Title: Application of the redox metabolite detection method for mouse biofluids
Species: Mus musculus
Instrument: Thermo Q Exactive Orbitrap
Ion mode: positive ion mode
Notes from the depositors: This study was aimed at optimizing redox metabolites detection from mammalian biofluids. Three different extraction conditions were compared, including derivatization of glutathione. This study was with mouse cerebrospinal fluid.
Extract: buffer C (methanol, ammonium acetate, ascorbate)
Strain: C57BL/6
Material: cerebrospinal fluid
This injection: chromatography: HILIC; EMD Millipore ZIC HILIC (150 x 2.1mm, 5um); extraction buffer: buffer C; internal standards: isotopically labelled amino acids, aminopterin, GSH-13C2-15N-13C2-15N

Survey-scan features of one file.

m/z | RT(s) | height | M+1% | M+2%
188.129 | 372 | 2.3e4 | - | -
195.138 | 372 | 2.2e4 | - | -
158.012 | 373 | 3.3e4 | - | -
256.175 | 373 | 2.7e4 | - | -
211.019 | 373 | 2.5e4 | - | -
181.122 | 373 | 2.5e4 | - | -
209.003 | 373 | 2.2e4 | - | -
270.217 | 373 | 2.1e4 | - | -
220.133 | 373 | 2.0e4 | - | -
268.190 | 373 | 1.9e4 | - | -
219.097 | 375 | 7.2e4 | - | -
142.035 | 375 | 4.8e4 | - | -
198.087 | 375 | 4.8e4 | - | -
557.246 | 375 | 4.6e4 | - | -
230.006 | 375 | 3.6e4 | - | -
206.077 | 375 | 3.0e4 | - | -
197.165 | 375 | 2.9e4 | - | -
436.304 | 375 | 2.0e4 | - | -
284.294 | 375 | 1.7e4 | - | -
129.139 | 376 | 3.4e4 | - | -
193.008 | 376 | 3.3e4 | - | -
241.079 | 376 | 3.3e4 | - | -
200.036 | 376 | 3.0e4 | - | -
160.181 | 376 | 2.8e4 | - | -
180.110 | 376 | 2.2e4 | - | -
279.180 | 376 | 2.1e4 | - | -
140.044 | 378 | 3.7e4 | - | -
685.202 | 378 | 3.1e4 | - | -
156.029 | 378 | 2.8e4 | - | -
242.284 | 378 | 2.5e4 | - | -
180.159 | 378 | 2.2e4 | - | -
448.349 | 378 | 2.0e4 | - | -
104.053 | 379 | 4.1e4 | - | -
170.117 | 379 | 2.7e4 | - | -
156.065 | 379 | 2.4e4 | - | -
203.143 | 379 | 2.1e4 | - | -
422.383 | 379 | 2.0e4 | - | -
233.046 | 379 | 1.9e4 | - | -
684.612 | 381 | 4.5e4 | - | -
171.076 | 381 | 3.9e4 | - | -
134.118 | 381 | 3.1e4 | - | -
360.977 | 381 | 3.0e4 | - | -
354.123 | 381 | 2.7e4 | - | -
185.117 | 381 | 2.7e4 | - | -
174.112 | 381 | 2.5e4 | - | -
75.093 | 381 | 2.5e4 | - | -
317.149 | 381 | 2.4e4 | - | -
226.097 | 381 | 2.4e4 | - | -
158.190 | 381 | 2.3e4 | - | -
126.091 | 381 | 2.2e4 | - | -
686.200 | 381 | 2.2e4 | - | -
340.267 | 381 | 2.2e4 | - | -
99.055 | 381 | 2.1e4 | - | -
212.164 | 381 | 2.1e4 | - | -
712.642 | 381 | 2.0e4 | - | -
300.201 | 381 | 1.9e4 | - | -
156.102 | 381 | 1.5e4 | - | -
234.144 | 383 | 6.0e4 | - | -
169.133 | 383 | 4.3e4 | - | -
129.066 | 383 | 3.6e4 | - | -
176.038 | 383 | 3.3e4 | - | -
84.044 | 383 | 2.6e4 | - | -
141.139 | 383 | 2.6e4 | - | -
230.175 | 383 | 2.5e4 | - | -
122.096 | 383 | 2.5e4 | - | -
426.209 | 383 | 2.4e4 | - | -
154.134 | 383 | 2.4e4 | - | -
601.522 | 383 | 2.2e4 | - | -
173.056 | 383 | 2.2e4 | - | -
288.253 | 383 | 2.1e4 | - | -
101.107 | 383 | 1.9e4 | - | -
158.081 | 383 | 1.9e4 | - | -
193.159 | 384 | 3.0e4 | - | -
211.996 | 384 | 2.4e4 | - | -
823.756 | 384 | 2.2e4 | - | -
166.086 | 384 | 2.0e4 | - | -
318.950 | 386 | 8.1e4 | - | -
186.944 | 386 | 4.2e4 | - | -
154.086 | 386 | 2.5e4 | - | -
384.978 | 387 | 8.0e4 | - | -
466.918 | 387 | 2.8e4 | - | -
172.966 | 387 | 2.2e4 | - | -
118.065 | 387 | 2.1e4 | - | -
275.258 | 389 | 3.7e4 | - | -
222.097 | 389 | 3.0e4 | - | -
123.080 | 389 | 2.5e4 | - | -
193.122 | 389 | 2.4e4 | - | -
229.199 | 389 | 2.4e4 | - | -
352.305 | 389 | 2.2e4 | - | -
120.044 | 389 | 1.9e4 | - | -
227.200 | 389 | 1.7e4 | - | -
224.083 | 390 | 5.0e4 | - | -
155.154 | 390 | 4.5e4 | - | -
621.439 | 390 | 3.4e4 | - | -
169.170 | 390 | 3.1e4 | - | -
489.360 | 390 | 3.0e4 | - | -
214.191 | 390 | 2.9e4 | - | -
138.091 | 390 | 2.7e4 | - | -
247.226 | 390 | 2.7e4 | - | -
654.565 | 390 | 2.5e4 | - | -
168.138 | 390 | 2.4e4 | - | -
150.128 | 390 | 2.3e4 | - | -
337.143 | 390 | 2.2e4 | - | -
361.221 | 390 | 2.1e4 | - | -
905.832 | 390 | 1.7e4 | - | -
229.086 | 390 | 1.5e4 | - | -
173.119 | 392 | 3.2e4 | - | -
487.178 | 392 | 2.4e4 | - | -
141.066 | 392 | 2.3e4 | - | -
251.070 | 392 | 2.2e4 | - | -
200.201 | 392 | 2.1e4 | - | -
196.126 | 392 | 2.0e4 | - | -
279.180 | 392 | 1.9e4 | - | -
222.112 | 392 | 1.9e4 | - | -
270.279 | 392 | 1.8e4 | - | -
120.089 | 392 | 1.7e4 | - | -
266.074 | 393 | 7.6e4 | - | -
131.086 | 393 | 2.9e4 | - | -
445.119 | 393 | 2.6e4 | - | -
140.107 | 393 | 2.1e4 | - | -
233.046 | 393 | 2.0e4 | - | -
111.055 | 395 | 2.4e4 | - | -
144.927 | 395 | 2.3e4 | - | -
230.006 | 395 | 1.9e4 | - | -
168.149 | 395 | 1.9e4 | - | -
180.159 | 396 | 2.2e4 | - | -
273.253 | 398 | 3.6e4 | - | -
305.303 | 398 | 2.8e4 | - | -
157.061 | 398 | 2.7e4 | - | -
212.164 | 398 | 2.6e4 | - | -
388.342 | 398 | 2.0e4 | - | -
245.160 | 399 | 4.1e4 | - | -
223.092 | 399 | 2.2e4 | - | -
248.142 | 399 | 1.6e4 | - | -
200.016 | 401 | 2.5e4 | - | -
658.998 | 402 | 3.7e4 | - | -
643.020 | 402 | 3.0e4 | - | -
339.975 | 402 | 2.4e4 | - | -
682.596 | 402 | 2.2e4 | - | -
337.143 | 402 | 2.0e4 | - | -
125.038 | 402 | 1.9e4 | - | -
466.981 | 404 | 4.6e4 | - | -
195.061 | 404 | 4.4e4 | - | -
198.112 | 404 | 3.6e4 | - | -
448.085 | 404 | 3.4e4 | - | -
247.042 | 404 | 3.2e4 | - | -
332.999 | 404 | 3.2e4 | - | -
404.235 | 404 | 3.2e4 | - | -
422.383 | 404 | 3.0e4 | - | -
238.180 | 404 | 2.8e4 | - | -
483.408 | 404 | 2.8e4 | - | -
160.181 | 404 | 2.8e4 | - | -
300.201 | 404 | 2.8e4 | - | -
336.105 | 404 | 2.7e4 | - | -
160.024 | 404 | 2.6e4 | - | -
425.364 | 404 | 2.6e4 | - | -
322.258 | 404 | 2.6e4 | - | -
278.247 | 404 | 2.6e4 | - | -
118.050 | 404 | 2.3e4 | - | -
510.311 | 404 | 2.3e4 | - | -
304.205 | 404 | 2.3e4 | - | -
240.180 | 404 | 2.1e4 | - | -
256.175 | 404 | 1.9e4 | - | -
99.055 | 404 | 1.9e4 | - | -
293.195 | 404 | 1.9e4 | - | -
665.016 | 405 | 7.8e4 | - | -
224.113 | 405 | 5.9e4 | - | -
367.143 | 405 | 4.8e4 | - | -
267.058 | 405 | 4.3e4 | - | -
580.322 | 405 | 4.1e4 | - | -
296.981 | 405 | 3.4e4 | - | -
172.141 | 405 | 3.1e4 | - | -
418.949 | 405 | 2.9e4 | - | -
291.252 | 405 | 2.6e4 | - | -
449.293 | 405 | 2.5e4 | - | -
378.357 | 405 | 2.3e4 | - | -
464.143 | 405 | 2.3e4 | - | -
376.305 | 405 | 2.3e4 | - | -
340.267 | 405 | 2.2e4 | - | -
125.107 | 405 | 2.1e4 | - | -
314.034 | 405 | 2.0e4 | - | -
193.002 | 405 | 2.0e4 | - | -
346.310 | 405 | 1.9e4 | - | -
165.091 | 405 | 1.8e4 | - | -
340.971 | 407 | 8.3e4 | - | -
190.972 | 407 | 6.2e4 | - | -
554.980 | 407 | 5.8e4 | - | -
194.048 | 407 | 5.0e4 | - | -
142.086 | 407 | 3.3e4 | - | -
186.076 | 407 | 3.0e4 | - | -
126.055 | 407 | 2.9e4 | - | -
332.005 | 407 | 2.9e4 | - | -
429.012 | 407 | 2.8e4 | - | -
436.303 | 407 | 2.5e4 | - | -
905.833 | 407 | 2.3e4 | - | -
74.060 | 407 | 2.0e4 | - | -
932.859 | 407 | 1.9e4 | - | -
120.044 | 407 | 1.9e4 | - | -
879.022 | 408 | 3.3e4 | - | -
874.782 | 408 | 2.2e4 | - | -
293.989 | 408 | 2.2e4 | - | -
139.018 | 410 | 6.7e4 | - | -
278.012 | 410 | 2.9e4 | - | -
106.086 | 410 | 2.0e4 | - | -
166.107 | 411 | 4.9e4 | - | -
207.062 | 411 | 4.0e4 | - | -
172.097 | 411 | 3.1e4 | - | -
251.034 | 411 | 2.9e4 | - | -
629.553 | 411 | 2.1e4 | - | -
160.097 | 411 | 1.9e4 | - | -
177.112 | 411 | 1.6e4 | - | -
469.017 | 413 | 3.3e4 | - | -
148.097 | 413 | 2.7e4 | - | -
116.107 | 413 | 2.6e4 | - | -
448.991 | 413 | 2.5e4 | - | -
222.112 | 413 | 2.0e4 | - | -
284.294 | 413 | 1.9e4 | - | -
262.143 | 413 | 1.9e4 | - | -
476.198 | 413 | 1.7e4 | - | -
118.068 | 414 | 2.6e4 | - | -
314.146 | 414 | 2.5e4 | - | -
280.162 | 416 | 2.4e4 | - | -
194.154 | 416 | 2.1e4 | - | -
329.159 | 416 | 2.0e4 | - | -
100.024 | 416 | 2.0e4 | - | -
275.164 | 416 | 1.8e4 | - | -
760.218 | 416 | 1.7e4 | - | -
448.349 | 417 | 3.0e4 | - | -
439.381 | 417 | 2.4e4 | - | -
189.148 | 417 | 2.2e4 | - | -
268.190 | 417 | 2.0e4 | - | -
436.959 | 417 | 1.9e4 | - | -
251.070 | 417 | 1.7e4 | - | -
242.284 | 417 | 1.7e4 | - | -
203.139 | 419 | 8.3e4 | - | -
257.074 | 419 | 6.7e4 | - | -
243.170 | 419 | 5.9e4 | - | -
72.081 | 419 | 4.9e4 | - | -
197.053 | 419 | 2.1e4 | - | -
279.180 | 419 | 2.0e4 | - | -
796.539 | 419 | 1.6e4 | - | -
244.079 | 420 | 7.1e4 | - | -
150.128 | 420 | 2.2e4 | - | -
166.134 | 420 | 2.0e4 | - | -
123.097 | 423 | 2.6e4 | - | -
180.159 | 423 | 2.2e4 | - | -
239.128 | 423 | 2.1e4 | - | -
240.180 | 423 | 1.9e4 | - | -
377.326 | 423 | 1.8e4 | - | -
665.465 | 425 | 2.4e4 | - | -
372.318 | 425 | 2.4e4 | - | -
158.190 | 425 | 1.8e4 | - | -
144.927 | 426 | 4.4e4 | - | -
422.337 | 426 | 3.6e4 | - | -
362.211 | 426 | 3.6e4 | - | -
228.050 | 426 | 3.1e4 | - | -
278.268 | 426 | 3.1e4 | - | -
153.127 | 426 | 2.9e4 | - | -
550.216 | 426 | 2.6e4 | - | -
234.149 | 426 | 2.4e4 | - | -
417.376 | 426 | 2.3e4 | - | -
445.119 | 426 | 2.3e4 | - | -
128.071 | 426 | 2.2e4 | - | -
244.932 | 426 | 2.2e4 | - | -
601.522 | 426 | 2.2e4 | - | -
229.199 | 426 | 2.1e4 | - | -
142.086 | 426 | 2.0e4 | - | -
163.112 | 426 | 2.0e4 | - | -
288.253 | 426 | 1.9e4 | - | -
537.355 | 426 | 1.8e4 | - | -
159.065 | 426 | 1.7e4 | - | -
234.918 | 426 | 1.6e4 | - | -
549.412 | 428 | 2.6e4 | - | -
425.363 | 428 | 2.5e4 | - | -
340.268 | 428 | 2.1e4 | - | -
196.126 | 428 | 2.0e4 | - | -
121.101 | 428 | 1.8e4 | - | -
252.188 | 429 | 1.6e4 | - | -
157.122 | 431 | 2.7e4 | - | -
87.044 | 431 | 1.6e4 | - | -
189.073 | 434 | 5.0e4 | - | -
510.311 | 434 | 1.8e4 | - | -
285.058 | 435 | 6.1e4 | - | -
229.043 | 435 | 2.4e4 | - | -
125.107 | 435 | 2.2e4 | - | -
393.289 | 435 | 2.0e4 | - | -
343.188 | 435 | 1.7e4 | - | -
175.131 | 435 | 1.3e4 | - | -
264.079 | 437 | 3.7e4 | - | -
169.086 | 437 | 2.2e4 | - | -
279.180 | 437 | 2.0e4 | - | -
139.018 | 438 | 7.9e4 | - | -
227.200 | 440 | 2.0e4 | - | -
150.998 | 441 | 8.2e4 | - | -
245.065 | 441 | 6.0e4 | - | -
521.381 | 441 | 5.7e4 | - | -
308.134 | 441 | 5.7e4 | - | -
75.093 | 441 | 3.0e4 | - | -
439.381 | 441 | 2.9e4 | - | -
477.397 | 441 | 2.9e4 | - | -
116.107 | 441 | 2.7e4 | - | -
224.083 | 441 | 2.5e4 | - | -
160.181 | 441 | 2.5e4 | - | -
144.175 | 441 | 2.4e4 | - | -
322.258 | 441 | 2.3e4 | - | -
181.122 | 441 | 2.1e4 | - | -
230.175 | 441 | 2.1e4 | - | -
211.180 | 441 | 2.1e4 | - | -
99.055 | 441 | 1.9e4 | - | -
118.123 | 443 | 7.0e4 | - | -
119.034 | 443 | 5.8e4 | - | -
117.139 | 443 | 4.4e4 | - | -
422.195 | 443 | 4.1e4 | - | -
130.067 | 443 | 4.1e4 | - | -
270.217 | 443 | 4.1e4 | - | -
240.109 | 443 | 3.4e4 | - | -
273.991 | 443 | 2.6e4 | - | -
236.059 | 443 | 2.3e4 | - | -
142.134 | 443 | 2.2e4 | - | -
175.043 | 443 | 1.9e4 | - | -
466.017 | 444 | 2.8e4 | - | -
127.112 | 444 | 2.4e4 | - | -
177.112 | 444 | 1.7e4 | - | -
162.040 | 446 | 6.2e4 | - | -
121.087 | 446 | 3.4e4 | - | -
131.107 | 446 | 1.9e4 | - | -
164.107 | 446 | 1.6e4 | - | -
209.048 | 447 | 3.9e4 | - | -
186.185 | 447 | 3.3e4 | - | -
111.117 | 447 | 3.1e4 | - | -
119.049 | 447 | 3.1e4 | - | -
251.070 | 447 | 2.4e4 | - | -
126.091 | 447 | 1.9e4 | - | -
164.136 | 447 | 1.7e4 | - | -
127.076 | 449 | 5.3e4 | - | -
166.046 | 449 | 1.5e4 | - | -
236.072 | 450 | 4.7e4 | - | -
147.044 | 450 | 3.4e4 | - | -
137.096 | 450 | 2.0e4 | - | -
203.223 | 450 | 2.0e4 | - | -
194.154 | 450 | 1.9e4 | - | -
144.096 | 450 | 1.8e4 | - | -
189.123 | 452 | 6.9e4 | - | -
123.044 | 452 | 5.5e4 | - | -
175.058 | 452 | 3.3e4 | - | -
238.180 | 452 | 2.9e4 | - | -
122.096 | 452 | 2.9e4 | - | -
188.129 | 452 | 2.5e4 | - | -
101.107 | 452 | 2.5e4 | - | -
205.137 | 452 | 2.2e4 | - | -
229.199 | 452 | 2.1e4 | - | -
221.074 | 452 | 2.1e4 | - | -
150.128 | 452 | 2.0e4 | - | -
100.039 | 452 | 1.9e4 | - | -
262.165 | 452 | 1.8e4 | - | -
180.102 | 452 | 1.7e4 | - | -
241.154 | 453 | 8.2e4 | - | -
450.023 | 453 | 4.7e4 | - | -
156.074 | 453 | 4.4e4 | - | -
197.975 | 453 | 3.4e4 | - | -
173.081 | 453 | 2.8e4 | - | -
193.159 | 453 | 2.2e4 | - | -
425.287 | 453 | 2.2e4 | - | -
163.112 | 453 | 2.1e4 | - | -
400.350 | 453 | 1.8e4 | - | -
247.226 | 455 | 2.6e4 | - | -
445.119 | 456 | 2.7e4 | - | -
251.988 | 456 | 2.4e4 | - | -
268.190 | 456 | 2.2e4 | - | -
240.969 | 456 | 1.9e4 | - | -
686.200 | 456 | 1.8e4 | - | -
218.987 | 458 | 5.5e4 | - | -
143.040 | 458 | 3.8e4 | - | -
464.143 | 458 | 2.9e4 | - | -
236.059 | 458 | 2.9e4 | - | -
405.299 | 458 | 2.5e4 | - | -
182.009 | 458 | 1.8e4 | - | -
307.065 | 459 | 5.9e4 | - | -
143.082 | 459 | 3.5e4 | - | -
477.397 | 459 | 3.4e4 | - | -
107.070 | 459 | 3.1e4 | - | -
388.393 | 459 | 2.5e4 | - | -
319.078 | 459 | 2.5e4 | - | -
425.364 | 459 | 2.3e4 | - | -
127.087 | 459 | 2.3e4 | - | -
317.149 | 459 | 2.0e4 | - | -
358.201 | 459 | 1.8e4 | - | -
170.964 | 461 | 4.6e4 | - | -
422.028 | 461 | 4.2e4 | - | -
222.112 | 461 | 2.9e4 | - | -
125.038 | 461 | 2.9e4 | - | -
115.075 | 461 | 2.8e4 | - | -
203.143 | 461 | 2.3e4 | - | -
196.126 | 462 | 1.6e4 | - | -
609.026 | 464 | 3.0e4 | - | -
601.522 | 464 | 2.7e4 | - | -
156.102 | 464 | 2.4e4 | - | -
254.175 | 464 | 1.9e4 | - | -
161.092 | 465 | 7.7e4 | - | -
229.154 | 465 | 5.9e4 | - | -
